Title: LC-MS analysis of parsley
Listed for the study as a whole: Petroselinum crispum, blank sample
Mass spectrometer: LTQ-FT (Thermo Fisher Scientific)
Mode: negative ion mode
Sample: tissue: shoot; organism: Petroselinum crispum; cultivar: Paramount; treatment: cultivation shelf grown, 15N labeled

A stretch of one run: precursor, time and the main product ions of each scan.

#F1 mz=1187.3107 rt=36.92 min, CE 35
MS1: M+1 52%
460.1763 , 22
706.9404 , 15
993.8717 , 6
1157.4609 , 21
1165.1224 , 100
1166.8374 , 39
1169.0549 , 14

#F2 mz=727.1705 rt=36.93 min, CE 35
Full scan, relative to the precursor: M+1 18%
227.1469 , 18
391.0562 , 25
420.0034 , 27
449.6643 , 22
455.3799 , 17
473.3026 , 25
474.2617 , 27
475.3554 , 17
481.4100 , 36
483.5013 , 35
492.3484 , 26
493.4592 , 21
504.2932 , 100
551.3845 , 27
560.2562 , 29
564.2214 , 78
575.4197 , 18
583.1002 , 34
586.6349 , 43
587.6500 , 26
606.3143 , 18
607.4472 , 21
611.5341 , 21
635.1027 , 21
638.5486 , 53
642.9461 , 54
643.6285 , 61
649.0532 , 40
666.2018 , 20
679.5858 , 21
682.4177 , 97
683.1601 , 55
695.4720 , 22
708.1968 , 62
709.2397 , 62
711.4127 , 16

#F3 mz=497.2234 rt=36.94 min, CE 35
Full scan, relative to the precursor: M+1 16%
153.0839 , 2
160.8535 , 4
173.1036 , 35
174.9290 , 18
244.9965 , 3
275.1520 , 26
289.1029 , 10
316.8312 , 2
319.3395 , 6
321.3300 , 60
335.1506 , 67
341.3050 , 3
355.2912 , 2
363.2393 , 3
365.3374 , 5
379.3450 , 6
388.4142 , 3
407.0208 , 3
417.3829 , 9
435.3812 , 5
437.3396 , 60
449.4596 , 3
450.3681 , 7
451.2581 , 17
453.3515 , 30
455.0381 , 3
461.2756 , 100
478.7752 , 10
479.4146 , 60

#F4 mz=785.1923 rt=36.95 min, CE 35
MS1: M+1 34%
267.1826 , 4
283.1153 , 4
284.0906 , 28
285.0959 , 38
286.1870 , 4
295.0363 , 2
297.1981 , 3
299.0968 , 24
300.0932 , 4
309.1912 , 3
327.1292 , 16
328.1268 , 3
339.2086 , 4
357.1494 , 5
485.1870 , 5
591.3045 , 7
609.2211 , 100
610.2838 , 31
623.2641 , 3
659.1944 , 7
660.2374 , 2
741.3919 , 2
767.2164 , 3

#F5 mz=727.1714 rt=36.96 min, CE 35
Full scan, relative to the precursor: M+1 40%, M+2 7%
270.8278 , 16
329.0586 , 33
332.9976 , 40
356.1457 , 15
359.2065 , 19
391.1950 , 14
392.7734 , 24
449.2267 , 15
481.2803 , 49
495.4292 , 22
500.3481 , 15
503.2242 , 35
505.3469 , 29
506.3182 , 21
516.2971 , 20
525.3679 , 46
536.3460 , 30
547.2084 , 35
549.2502 , 21
550.3224 , 15
564.4915 , 20
565.3011 , 51
592.9833 , 20
605.4475 , 26
609.3737 , 13
619.4318 , 27
628.5236 , 20
636.2049 , 21
641.5489 , 28
645.8216 , 21
664.4341 , 14
682.3875 , 100
683.1495 , 39
707.2269 , 14
709.2292 , 77
711.5291 , 14

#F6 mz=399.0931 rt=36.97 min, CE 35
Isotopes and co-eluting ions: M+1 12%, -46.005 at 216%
135.0628 , 100
160.0516 , 25
173.1387 , 23
193.2054 , 18
239.0377 , 35
240.9207 , 13
271.1349 , 43
301.1307 , 86
315.2060 , 18
325.3188 , 60
329.1973 , 34
337.2155 , 23
339.2973 , 40
340.8759 , 57
357.0767 , 67
364.2121 , 23
371.0806 , 16
379.4518 , 28
381.1304 , 88

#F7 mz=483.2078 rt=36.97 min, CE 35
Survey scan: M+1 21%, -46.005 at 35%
279.2126 , 5
302.8344 , 2
307.3643 , 3
321.3506 , 3
351.3418 , 4
361.0720 , 11
363.0884 , 3
423.3420 , 2
437.3636 , 100
439.3516 , 2
464.4753 , 5
465.2349 , 9

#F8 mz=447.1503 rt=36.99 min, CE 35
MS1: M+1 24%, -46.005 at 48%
163.1452 , 3
167.1757 , 2
199.2273 , 2
267.2355 , 4
284.2049 , 15
285.1679 , 13
327.2437 , 9
359.3989 , 2
379.3176 , 2
385.3492 , 2
401.0735 , 100
403.3100 , 23
411.2520 , 32
419.3582 , 4
429.3033 , 9

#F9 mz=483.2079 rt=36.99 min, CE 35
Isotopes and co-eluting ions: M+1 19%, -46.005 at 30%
175.0094 , 2
279.2613 , 4
307.2975 , 4
321.3038 , 4
351.4067 , 5
361.2722 , 10
423.3002 , 3
437.3259 , 100
439.1980 , 5
447.1844 , 4
464.5311 , 4
465.3675 , 8

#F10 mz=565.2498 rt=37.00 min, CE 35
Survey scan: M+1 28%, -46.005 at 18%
243.1265 , 4
267.9883 , 2
275.2155 , 3
292.9252 , 6
297.2224 , 3
305.2405 , 3
329.0354 , 4
331.0482 , 6
369.4417 , 3
379.2181 , 3
389.2559 , 23
394.8200 , 6
403.1004 , 25
413.2526 , 3
415.4639 , 3
423.2929 , 4
433.2203 , 7
435.3614 , 2
460.0259 , 6
479.4191 , 5
487.5803 , 10
489.4202 , 2
491.1746 , 2
503.3896 , 2
505.2969 , 19
519.3574 , 100
521.2381 , 64
533.0825 , 2
547.3378 , 83

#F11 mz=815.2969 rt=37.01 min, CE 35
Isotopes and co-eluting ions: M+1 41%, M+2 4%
239.0420 , 7
284.1107 , 26
285.1192 , 35
297.3190 , 7
299.2142 , 38
327.2384 , 9
353.2249 , 86
357.2967 , 12
373.4048 , 9
419.1137 , 6
443.3527 , 6
461.3713 , 15
498.8705 , 13
509.1770 , 10
511.4346 , 10
515.3436 , 20
591.4278 , 14
609.2954 , 100
611.3093 , 12
619.6855 , 8
623.4996 , 7
633.6668 , 9
663.0932 , 6
689.1979 , 17
694.7536 , 7
695.6843 , 10
699.5771 , 14
712.9654 , 12
729.2116 , 9
755.2797 , 10
771.2158 , 94
783.3752 , 8
785.3830 , 9
792.6428 , 12
796.3776 , 14
797.2947 , 38

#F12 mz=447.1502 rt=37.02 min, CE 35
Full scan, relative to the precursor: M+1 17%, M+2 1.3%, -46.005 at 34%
401.1826 , 100

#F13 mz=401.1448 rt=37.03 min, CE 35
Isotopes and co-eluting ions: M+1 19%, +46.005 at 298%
124.9750 , 3
161.0434 , 23
233.0960 , 7
269.1695 , 100
293.1407 , 7

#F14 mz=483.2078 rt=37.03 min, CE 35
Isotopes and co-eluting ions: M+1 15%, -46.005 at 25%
157.0558 , 6
161.0789 , 2
174.8115 , 6
267.1680 , 3
279.1131 , 7
307.2079 , 9
321.2940 , 14
347.2700 , 3
351.2734 , 15
361.1824 , 22
363.0465 , 7
365.3406 , 3
367.1767 , 2
421.3058 , 6
423.2835 , 12
437.2567 , 100
439.1775 , 9
447.1090 , 4
465.1524 , 23

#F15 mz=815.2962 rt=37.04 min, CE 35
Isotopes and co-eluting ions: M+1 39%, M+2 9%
241.3011 , 5
257.3028 , 5
277.1203 , 5
283.1640 , 8
284.0750 , 14
285.0726 , 19
299.1461 , 20
309.2447 , 5
311.1545 , 7
326.9590 , 19
339.1636 , 11
352.6624 , 16
353.2982 , 53
361.2039 , 5
411.4825 , 7
457.4258 , 6
490.3503 , 5
497.7518 , 5
515.4390 , 5
591.1821 , 8
609.3391 , 100
623.1326 , 13
651.5173 , 11
682.1152 , 7
683.2599 , 9
693.5482 , 7
694.3226 , 8
727.4694 , 6
731.3181 , 5
765.0598 , 6
769.2872 , 6
770.5524 , 16
771.3957 , 29
779.0280 , 5
784.0125 , 10
797.0613 , 22

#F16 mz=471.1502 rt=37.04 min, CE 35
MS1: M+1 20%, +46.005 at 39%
177.0195 , 2
263.1826 , 100
307.1346 , 6
339.1055 , 4
367.3307 , 2
383.3871 , 4
387.2074 , 4
395.4219 , 2
411.1180 , 3
425.0772 , 27
427.2492 , 28
428.3743 , 5
451.2170 , 3
452.5338 , 4
453.2484 , 3

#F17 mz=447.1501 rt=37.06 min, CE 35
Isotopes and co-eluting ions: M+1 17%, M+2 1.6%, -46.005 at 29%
401.1971 , 100

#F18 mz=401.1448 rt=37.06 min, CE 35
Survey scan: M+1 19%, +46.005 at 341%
125.0272 , 3
160.9886 , 19
233.0806 , 6
269.0649 , 100
293.1358 , 7

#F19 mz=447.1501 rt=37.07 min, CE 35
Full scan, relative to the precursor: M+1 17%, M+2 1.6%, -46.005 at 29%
401.4810 , 10
402.2049 , 100

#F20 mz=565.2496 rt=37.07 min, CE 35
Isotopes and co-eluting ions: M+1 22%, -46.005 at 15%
240.9323 , 3
271.0668 , 2
278.9560 , 9
297.1588 , 5
331.2779 , 3
349.2889 , 3
355.1622 , 3
356.9935 , 2
361.2122 , 3
373.0458 , 5
379.4548 , 4
389.2859 , 10
391.4148 , 3
395.0370 , 2
399.2429 , 5
402.3504 , 3
403.2300 , 14
413.4896 , 3
417.1703 , 5
433.2700 , 9
479.2159 , 6
485.5861 , 5
491.1346 , 5
493.2955 , 3
503.5660 , 5
505.2280 , 5
517.2509 , 3
519.3681 , 100
521.2509 , 47
547.2414 , 49
550.5607 , 3

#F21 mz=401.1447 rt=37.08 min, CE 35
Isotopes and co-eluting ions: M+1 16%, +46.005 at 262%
124.9615 , 3
161.0563 , 21
233.0415 , 9
269.1128 , 100
293.1263 , 7

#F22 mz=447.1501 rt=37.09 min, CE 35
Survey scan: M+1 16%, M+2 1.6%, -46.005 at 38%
401.2130 , 7
402.2018 , 100

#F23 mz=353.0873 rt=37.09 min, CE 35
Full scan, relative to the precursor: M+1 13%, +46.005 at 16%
179.0938 , 4
191.0258 , 100

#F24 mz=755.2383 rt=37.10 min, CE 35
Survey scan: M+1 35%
267.0521 , 4
283.1252 , 4
284.0788 , 15
285.0994 , 25
297.1794 , 3
299.0734 , 13
327.1574 , 14
353.1173 , 15
367.2078 , 2
591.3177 , 4
609.3221 , 100
629.3544 , 4
711.5212 , 5
737.3463 , 4

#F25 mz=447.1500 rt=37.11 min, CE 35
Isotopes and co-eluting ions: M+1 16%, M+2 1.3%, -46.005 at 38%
401.3378 , 11
402.2245 , 100

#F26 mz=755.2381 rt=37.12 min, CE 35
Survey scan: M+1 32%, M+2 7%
267.1174 , 3
283.3197 , 3
284.0562 , 15
285.1783 , 27
297.1288 , 3
299.1281 , 10
309.1356 , 3
327.0822 , 11
353.0990 , 10
357.2378 , 4
591.2354 , 5
609.2357 , 100
629.3304 , 5
711.2398 , 7
737.2870 , 3

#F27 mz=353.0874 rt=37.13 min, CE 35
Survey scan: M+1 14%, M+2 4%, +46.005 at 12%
179.0738 , 4
191.0451 , 100

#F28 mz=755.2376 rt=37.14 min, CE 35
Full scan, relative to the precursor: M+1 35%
255.1826 , 3
267.0834 , 3
284.0500 , 17
285.1697 , 33
299.1848 , 11
309.2214 , 4
327.1428 , 9
339.1404 , 3
353.1750 , 8
357.1762 , 7
591.0659 , 5
609.2430 , 100
611.2891 , 2
629.2632 , 5
633.3900 , 2
711.3730 , 4
737.3505 , 4

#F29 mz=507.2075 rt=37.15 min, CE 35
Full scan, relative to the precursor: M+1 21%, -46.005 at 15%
461.4081 , 27
462.2776 , 100

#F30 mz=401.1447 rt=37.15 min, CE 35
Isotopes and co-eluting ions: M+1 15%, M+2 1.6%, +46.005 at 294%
125.0078 , 3
152.0289 , 3
161.0471 , 22
162.0598 , 3
191.0717 , 3
233.0533 , 7
234.0628 , 2
249.0846 , 3
269.1002 , 100
270.1775 , 37
293.1262 , 11
294.1063 , 3

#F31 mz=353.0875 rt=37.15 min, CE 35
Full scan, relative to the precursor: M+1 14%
179.1289 , 4
191.0127 , 100

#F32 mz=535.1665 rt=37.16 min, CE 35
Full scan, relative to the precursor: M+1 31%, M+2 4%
167.9353 , 41
221.2382 , 4
240.8390 , 2
295.2656 , 5
297.3257 , 3
299.2085 , 4
303.2186 , 3
313.2646 , 9
323.0526 , 23
325.2064 , 14
330.1722 , 7
338.9249 , 3
341.3187 , 14
355.3109 , 52
359.3458 , 33
373.1812 , 90
389.2358 , 6
401.1094 , 27
447.6795 , 18
455.4706 , 4
459.3112 , 13
475.2299 , 100
491.3023 , 7
492.9775 , 17
505.3699 , 6
517.3626 , 82

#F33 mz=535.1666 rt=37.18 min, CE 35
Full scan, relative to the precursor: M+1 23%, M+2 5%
178.9700 , 4
193.2115 , 4
206.0941 , 5
231.1217 , 9
235.0395 , 4
251.1434 , 8
297.2255 , 13
303.2273 , 4
313.0810 , 3
322.0107 , 12
341.3271 , 5
342.3413 , 15
355.2176 , 3
359.4094 , 12
373.3405 , 100
387.3752 , 5
389.2376 , 11
415.2021 , 5
417.4119 , 5
447.2865 , 9
475.3159 , 41
491.4887 , 7
493.3344 , 5
517.4359 , 15

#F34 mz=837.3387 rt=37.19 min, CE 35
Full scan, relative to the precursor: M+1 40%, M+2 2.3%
361.3771 , 21
375.3202 , 11
391.2480 , 38
401.2804 , 18
409.0521 , 5
435.2888 , 5
483.3026 , 96
485.3987 , 24
517.2904 , 5
528.2987 , 12
537.2991 , 7
552.2219 , 8
560.1445 , 8
581.2266 , 19
615.4216 , 9
617.3721 , 17
635.1766 , 9
649.0099 , 17
653.1014 , 6
660.2208 , 5
661.3720 , 13
667.5580 , 10
675.3376 , 18
677.0867 , 10
703.2479 , 15
704.3218 , 5
720.1474 , 12
749.3710 , 35
751.2696 , 10
782.6369 , 17
787.1321 , 6
791.7449 , 14
793.0773 , 100
806.7953 , 6
807.5281 , 16
819.3266 , 21

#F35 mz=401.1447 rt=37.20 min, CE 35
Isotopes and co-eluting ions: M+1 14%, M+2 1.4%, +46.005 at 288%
125.0304 , 3
152.1184 , 3
160.9377 , 24
162.0567 , 5
232.9988 , 9
234.1200 , 3
249.0858 , 2
269.1035 , 100
270.0996 , 48
293.1259 , 9
294.1761 , 2

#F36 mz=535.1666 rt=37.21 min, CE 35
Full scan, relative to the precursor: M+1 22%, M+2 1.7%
269.0287 , 23
294.9606 , 3
297.2015 , 7
298.2681 , 8
299.1318 , 6
303.1840 , 20
313.3351 , 4
325.2731 , 11
341.2924 , 42
342.9634 , 7
355.2313 , 44
359.6672 , 7
373.2336 , 100
403.2275 , 6
417.4896 , 4
419.3653 , 7
435.0182 , 12
440.8499 , 14
447.2261 , 4
449.2084 , 10
475.3329 , 34
491.4096 , 8
493.2593 , 23
507.6179 , 5
517.2989 , 28

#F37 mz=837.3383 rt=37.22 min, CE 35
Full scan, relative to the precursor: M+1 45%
325.0606 , 6
331.3111 , 13
352.9702 , 6
361.2261 , 32
387.0846 , 7
388.0071 , 7
389.0782 , 8
391.2219 , 33
395.4476 , 6
404.4429 , 9
434.0035 , 23
435.3145 , 8
480.2411 , 6
483.3608 , 18
519.2665 , 13
539.2468 , 6
547.5161 , 11
552.1403 , 6
566.3454 , 10
569.6069 , 8
587.0811 , 10
590.2840 , 30
595.9800 , 22
675.2424 , 24
679.9097 , 8
695.4914 , 10
704.3237 , 19
705.1796 , 18
715.2410 , 6
770.2979 , 10
793.1539 , 100
793.7701 , 12
798.8245 , 8
800.4866 , 6
801.4910 , 13
818.5406 , 8

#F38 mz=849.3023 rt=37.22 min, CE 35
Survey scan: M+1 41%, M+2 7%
300.9388 , 14
343.0884 , 24
354.1946 , 11
438.3050 , 21
445.2872 , 36
447.1547 , 21
485.3772 , 10
495.4377 , 18
511.2728 , 23
571.5165 , 7
572.9496 , 6
579.0437 , 19
600.4185 , 12
626.4785 , 26
647.2910 , 17
660.4651 , 7
669.5059 , 15
672.4562 , 8
687.4530 , 17
689.5259 , 11
709.1617 , 14
717.2120 , 14
725.0551 , 9
756.2635 , 14
762.5200 , 10
763.1842 , 28
775.6830 , 13
785.1384 , 9
787.0471 , 10
804.2691 , 10
805.3076 , 44
813.1444 , 17
826.4853 , 13
828.3307 , 100
829.3552 , 92
830.3450 , 35

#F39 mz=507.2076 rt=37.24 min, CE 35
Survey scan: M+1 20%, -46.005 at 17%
461.3283 , 100

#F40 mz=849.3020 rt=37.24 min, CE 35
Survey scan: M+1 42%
361.3109 , 16
388.2070 , 5
412.9601 , 12
417.3904 , 7
444.8840 , 17
447.4086 , 5
473.0958 , 4
503.1536 , 7
511.9623 , 9
537.1349 , 7
577.6717 , 6
589.3638 , 6
625.4068 , 13
632.3496 , 9
677.2636 , 7
682.6930 , 4
687.2914 , 7
694.4276 , 8
716.3867 , 11
741.3754 , 7
742.1724 , 6
745.5825 , 5
757.9235 , 8
758.5637 , 5
763.2979 , 6
769.4973 , 6
787.4564 , 4
804.3109 , 5
805.4269 , 12
816.8030 , 16
818.4853 , 8
827.5268 , 19
828.4067 , 100
829.4881 , 94
830.5280 , 57
831.4498 , 28
